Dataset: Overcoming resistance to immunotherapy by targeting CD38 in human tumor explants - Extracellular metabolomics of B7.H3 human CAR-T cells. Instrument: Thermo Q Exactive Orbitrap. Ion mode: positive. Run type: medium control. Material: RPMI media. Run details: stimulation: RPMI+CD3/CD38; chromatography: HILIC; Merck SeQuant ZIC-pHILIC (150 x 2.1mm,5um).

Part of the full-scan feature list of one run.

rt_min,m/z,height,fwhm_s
0.06,154.990,4.0e6,5
0.82,130.159,3.3e6,17
1.46,118.086,3.6e6,31
1.62,654.333,4.1e6,9
1.64,391.285,4.3e6,13
1.69,119.086,7.8e6,6
1.71,714.606,7.2e6,10
1.73,393.286,1.1e7,15
1.73,686.574,7.2e6,9
1.73,376.259,5.1e6,15
1.75,415.212,1.1e8,15
1.75,432.238,4.0e7,15
1.75,119.086,1.0e7,6
1.75,281.138,4.3e6,16
1.75,327.253,4.1e6,13
1.77,352.160,4.2e6,13
1.79,149.060,5.1e7,14
1.79,409.179,1.1e7,10
1.79,437.194,5.8e6,15
1.81,315.123,1.4e7,13
1.81,332.149,1.1e7,13
1.81,118.065,3.2e6,15
1.83,524.372,3.6e6,18
1.85,218.139,6.7e6,10
1.85,460.270,5.0e6,13
1.85,106.014,3.2e6,9
1.87,522.356,5.4e6,18
1.87,163.075,4.6e6,17
1.89,367.132,2.4e7,8
1.89,496.341,6.4e6,20
1.91,112.087,5.8e6,5
1.91,369.079,5.0e6,9
1.96,160.035,6.8e6,9
1.98,76.798,3.5e6,8
1.98,398.115,3.1e6,14
2.00,335.106,2.0e9,9
2.00,160.043,1.5e9,9
2.00,176.071,7.8e8,9
2.00,357.088,2.7e8,10
2.00,114.037,1.3e8,9
2.00,352.132,9.3e7,10
2.00,691.186,9.2e7,8
2.00,373.062,3.5e7,10
2.00,189.069,2.5e7,9
2.00,91.054,1.3e7,9
2.00,142.032,1.1e7,8
2.00,353.117,6.0e6,8
2.00,438.169,5.4e6,18
2.00,686.231,5.2e6,9
2.00,494.142,5.0e6,7
2.00,520.333,3.7e6,11
2.00,669.205,3.4e6,8
2.00,564.359,3.3e6,14
2.00,177.068,3.2e6,9
2.02,307.111,3.9e7,10
2.02,161.042,1.0e7,9
2.02,161.040,3.4e6,10
2.02,91.053,3.3e6,10
2.04,176.063,4.8e6,10
2.06,432.280,8.4e6,11
2.06,476.307,4.2e6,13
2.10,309.127,2.9e8,9
2.10,388.254,1.2e7,8
2.10,331.109,7.2e6,8
2.10,351.101,6.7e6,10
2.10,643.225,4.2e6,8
2.10,170.118,3.7e6,9
2.10,353.048,3.2e6,7
2.12,228.159,1.1e8,9
2.13,344.228,1.6e7,7
2.13,380.164,1.2e7,6
2.15,327.201,3.4e6,8
2.15,135.102,3.4e6,5
2.17,300.202,1.8e7,6
2.17,283.175,1.2e7,6
2.17,190.119,4.5e6,6
2.17,226.071,4.3e6,7
2.19,192.160,1.6e8,8
2.19,239.149,3.5e7,6
2.19,299.149,8.5e6,7
2.19,374.171,3.6e6,7
2.21,352.132,1.2e8,7
2.21,528.181,2.8e7,6
2.21,353.117,1.4e7,6
2.21,550.163,9.9e6,6
2.21,174.149,7.8e6,9
2.21,240.123,7.3e6,8
2.21,256.175,6.9e6,6
2.21,325.122,5.1e6,7
2.21,135.081,5.0e6,7
2.21,165.076,3.9e6,6
2.21,202.086,3.7e6,7
2.21,374.115,3.4e6,7
2.21,200.145,3.4e6,12
2.23,454.110,1.0e7,9
2.25,118.086,3.5e6,13
2.31,515.170,9.0e6,46
2.31,184.061,7.0e6,16
2.33,195.123,3.0e7,15
2.33,239.066,1.6e7,20
2.40,114.091,2.1e7,12
2.46,167.082,3.9e7,13
2.46,178.086,1.6e7,21
2.46,127.039,4.3e6,9
2.46,267.145,3.5e6,20
2.46,149.071,3.1e6,14
2.50,181.026,9.7e6,12
2.54,104.071,5.6e6,24
2.56,172.133,5.5e6,24
2.66,151.097,2.5e7,14
2.66,168.123,6.0e6,14
2.71,166.098,6.1e6,7
2.73,194.081,3.5e7,28
2.81,211.108,3.8e6,16
2.85,202.180,3.4e6,19
2.87,166.098,1.1e7,13
2.89,158.118,1.3e7,15
2.91,118.086,5.1e6,37
2.91,100.076,4.5e6,22
2.95,124.053,3.3e6,5
2.97,155.082,1.2e7,16
2.97,123.050,3.2e6,9
2.97,180.066,3.2e6,22
3.01,134.081,9.9e6,14
3.01,90.055,3.4e6,6
3.02,123.055,7.6e8,12
3.02,243.098,2.0e7,16
3.04,124.052,5.0e6,9
3.06,167.093,3.9e7,7
3.10,425.138,8.5e6,18
3.10,190.050,6.1e6,18
3.12,246.170,1.2e7,21
3.12,90.055,5.9e6,12
3.12,220.108,3.2e6,20
3.14,97.040,4.4e6,9
3.16,263.096,6.7e6,16
3.20,355.063,1.7e8,13
3.20,120.066,2.2e7,14
3.20,192.087,1.3e7,13
3.20,160.061,5.9e6,25
3.29,113.071,3.1e6,8
3.41,204.123,7.1e6,24
3.53,185.092,2.9e7,16
3.57,127.087,6.6e6,14
3.59,242.114,3.1e6,34
3.61,377.146,4.2e6,20
3.62,124.087,3.9e6,98
3.64,113.071,2.8e7,13
3.64,200.056,1.2e7,12
3.66,151.062,3.3e6,21
3.68,274.055,4.6e6,17
3.70,124.076,3.9e6,8
3.72,170.081,6.2e8,15
3.72,152.071,8.6e7,15
3.72,232.154,3.2e7,23
3.72,134.060,1.4e7,9
3.72,347.141,9.7e6,12
3.72,199.080,5.6e6,15
3.72,196.078,4.7e6,19
3.72,143.082,4.4e6,6
3.72,118.086,3.9e6,10
3.76,170.075,5.1e6,16
3.78,308.093,5.8e6,10
3.80,131.034,3.7e6,12
3.82,143.082,4.9e6,10
3.88,150.076,6.5e6,36
3.88,127.050,3.6e6,16
3.93,186.076,3.2e6,16
3.97,335.106,1.4e8,35
3.99,337.102,5.8e6,35
4.05,336.109,2.4e7,34
4.13,257.077,1.1e7,30
4.13,137.046,7.9e6,14
4.13,251.078,6.5e6,15
4.13,402.127,5.4e6,32
4.13,252.108,5.0e6,17
4.15,112.051,3.4e6,8
4.21,180.087,4.2e7,29
4.21,112.051,4.4e6,9
4.21,157.097,3.2e6,21
4.30,160.043,8.2e6,9
4.30,126.066,4.6e6,17
4.32,212.095,1.9e7,38
4.34,125.071,3.5e6,6
4.36,143.082,3.9e7,15
4.38,172.061,1.5e7,28
4.38,112.039,9.6e6,9
4.40,290.123,3.1e7,15
4.40,375.099,2.3e7,25
4.40,328.139,1.8e7,41
4.40,310.129,1.2e7,49
4.40,410.120,5.4e6,15
4.40,705.226,5.2e6,13
4.40,391.073,4.9e6,24
4.40,242.100,4.4e6,14
4.40,125.071,3.4e6,8
4.42,220.118,7.3e7,16
4.49,115.087,4.1e6,12
4.51,466.176,3.5e7,22
4.51,83.060,3.9e6,9
4.51,422.186,3.5e6,21
4.53,180.077,4.8e6,41
4.55,198.088,1.3e8,43
4.55,218.139,3.7e7,20
4.55,138.066,5.7e6,44
4.55,112.087,5.4e6,5
4.57,114.070,6.9e6,15
4.57,114.062,6.8e6,6
4.57,114.072,4.0e6,13
4.59,114.070,8.0e6,15
4.61,115.070,5.0e7,16
4.63,114.066,1.1e9,16
4.63,227.125,8.0e7,13
4.63,117.085,3.5e7,16
4.63,115.063,1.2e7,16
4.63,136.048,3.9e6,15
4.63,311.146,3.8e6,14
4.65,230.144,4.5e6,11
4.65,83.060,3.3e6,5
4.67,121.084,6.6e6,5
4.67,129.105,3.6e6,5
4.70,289.055,5.8e6,25
4.72,358.154,4.2e6,21
4.76,83.060,3.6e6,7
4.80,103.054,2.6e7,6
4.80,166.079,5.2e6,6
4.82,355.112,1.5e7,26
4.82,245.095,1.5e7,21
4.82,227.085,4.8e6,17
4.82,120.076,4.5e6,7
4.82,166.092,3.4e6,18
4.82,120.084,3.3e6,18
4.82,727.209,3.2e6,20
4.84,410.175,5.2e6,17
4.86,229.155,5.5e6,22
4.86,190.086,4.3e6,18
4.88,166.086,9.5e8,17
4.88,120.081,6.7e8,16
4.88,353.117,3.8e8,31
4.88,309.127,4.2e7,31
4.88,103.054,3.2e7,11
4.88,118.065,1.9e7,16
4.88,175.110,7.0e6,16
4.88,131.049,7.0e6,16
4.88,111.081,3.4e6,33
4.90,176.114,8.6e7,18
4.90,129.105,4.9e7,16
4.90,160.043,1.1e7,30
4.90,149.060,1.0e7,16
4.90,107.049,4.8e6,16
4.91,146.081,5.6e6,18
4.91,128.101,3.6e6,17
4.93,167.084,4.7e6,16
4.93,120.077,3.3e6,6
4.95,144.081,7.6e6,18
4.99,114.066,2.5e7,7
5.05,146.081,6.1e6,5
5.05,83.060,3.4e6,17
5.11,276.144,5.1e7,32
5.11,112.051,9.7e6,6
5.11,141.066,7.8e6,9
5.11,173.045,3.6e6,18
5.12,121.084,1.6e7,10
5.14,140.107,4.5e6,7
5.16,302.125,8.7e6,12
5.16,171.077,5.9e6,39
5.16,231.098,3.9e6,17
5.18,158.118,2.9e7,14
5.18,141.066,9.8e6,23
5.18,146.081,9.1e6,16
5.18,255.098,3.7e6,45
5.20,294.155,1.2e8,31
5.20,148.061,1.5e7,24
5.20,86.060,8.0e6,24
5.20,140.107,4.7e6,8
5.20,120.066,3.7e6,23
5.22,112.051,2.1e7,12
5.24,138.043,5.0e6,10
5.24,228.098,3.3e6,12
5.26,137.046,3.3e8,16
5.26,159.028,1.3e7,18
5.28,202.071,1.4e7,14
5.32,173.092,3.3e7,16
5.32,268.140,1.9e7,15
5.39,86.096,1.8e8,3
5.39,132.096,5.9e6,16
5.41,92.110,3.9e6,7
5.43,209.092,6.1e6,20
5.45,132.098,6.6e6,20
5.45,132.095,3.6e6,7
5.45,133.099,3.5e6,8
5.47,132.107,8.3e6,20
5.49,86.097,2.7e8,20
5.49,173.129,4.0e6,23
5.51,132.102,1.2e9,21
5.53,139.119,3.3e7,21
5.68,148.061,6.6e6,18
5.68,76.076,3.4e6,8
5.72,204.123,6.7e7,14
5.72,335.106,4.8e6,17
5.82,130.087,5.4e6,16
5.89,133.105,6.6e7,6
5.89,132.097,6.9e6,17
5.93,132.106,4.8e6,22
5.97,86.097,2.8e8,14
5.97,132.097,7.4e6,18
5.97,92.110,6.4e6,20
5.99,118.082,5.2e6,14
6.01,235.165,2.6e7,14
6.03,86.097,2.4e8,10
6.06,118.086,7.4e8,18
6.06,132.098,5.0e6,9
6.16,133.072,5.1e6,8
6.16,138.049,4.8e6,6
6.18,174.124,1.1e7,16
6.18,155.054,8.4e6,13
6.24,83.060,3.4e6,176
6.26,188.071,1.9e8,18
6.26,205.097,1.6e8,18
6.26,138.049,1.1e7,6
6.26,159.092,5.4e6,20
6.26,144.081,5.1e6,20
6.26,118.065,4.9e6,15
6.26,132.081,3.2e6,20
6.27,104.053,2.5e7,9
6.27,146.060,9.3e6,20
6.31,102.055,5.5e6,10
6.33,150.059,4.3e8,22
6.33,133.032,1.1e8,22
6.33,151.062,2.3e7,22
6.33,203.103,3.2e6,15
6.35,138.049,1.4e7,6
6.37,156.072,4.3e7,23
6.39,135.028,6.1e6,22
6.41,134.035,5.6e6,22
6.41,150.053,3.4e6,16
6.43,102.055,5.8e6,13
6.45,86.097,1.1e7,10
6.54,112.051,2.7e7,16
6.54,244.093,1.6e7,15
6.54,170.118,5.4e6,15
6.54,90.091,3.1e6,12
6.66,204.134,3.2e7,16
6.70,86.097,7.5e6,9
6.70,114.066,3.3e6,7
6.74,212.095,2.2e7,60
6.76,312.111,1.2e7,29
6.76,227.086,5.4e6,13
6.76,294.101,3.6e6,28
6.77,104.071,1.7e7,6
6.77,148.097,1.2e7,6
6.79,86.097,4.1e6,26
6.81,203.103,5.7e6,14
6.93,104.071,3.8e7,11
6.93,148.097,2.1e7,12
6.93,194.103,1.7e7,17
6.93,176.092,7.1e6,17
6.93,158.081,3.5e6,21
6.95,130.086,1.3e7,12
6.97,335.106,8.9e6,14
6.99,170.093,5.6e7,6
6.99,124.087,9.8e6,7
7.01,118.086,6.1e7,5
7.01,72.081,1.2e7,5
7.03,165.051,3.8e6,34
7.07,88.076,5.4e6,5
7.10,280.139,3.6e7,10
7.10,124.100,1.5e7,6
7.12,262.129,1.9e7,10
7.14,124.087,2.9e7,6
7.14,77.091,5.1e6,6
7.14,230.114,4.6e6,6
7.14,120.066,3.7e6,5
7.16,170.093,2.3e8,9
7.16,72.081,9.5e7,11
7.16,130.050,2.5e7,8
7.16,228.098,8.6e6,7
7.16,229.118,6.3e6,7
7.16,261.145,5.2e6,7
7.16,190.108,4.8e6,7
7.16,139.050,3.7e6,7
7.18,118.086,5.6e8,11
7.18,119.090,3.2e7,11
7.18,124.100,2.3e7,9
7.18,182.048,5.0e6,7
7.20,70.065,3.8e6,5
7.22,118.090,3.1e6,11
7.24,120.066,6.5e6,6
7.24,116.065,3.5e6,16
7.24,118.082,3.4e6,13
7.26,278.123,9.7e7,11
7.26,260.113,2.8e7,13
7.30,116.066,8.3e6,7
7.33,116.071,1.6e9,8
7.33,122.084,8.5e7,7
7.35,117.068,6.3e6,16
7.37,70.065,3.6e7,18
7.37,158.093,1.2e7,16
7.37,203.139,6.6e6,14
7.37,75.076,3.3e6,16
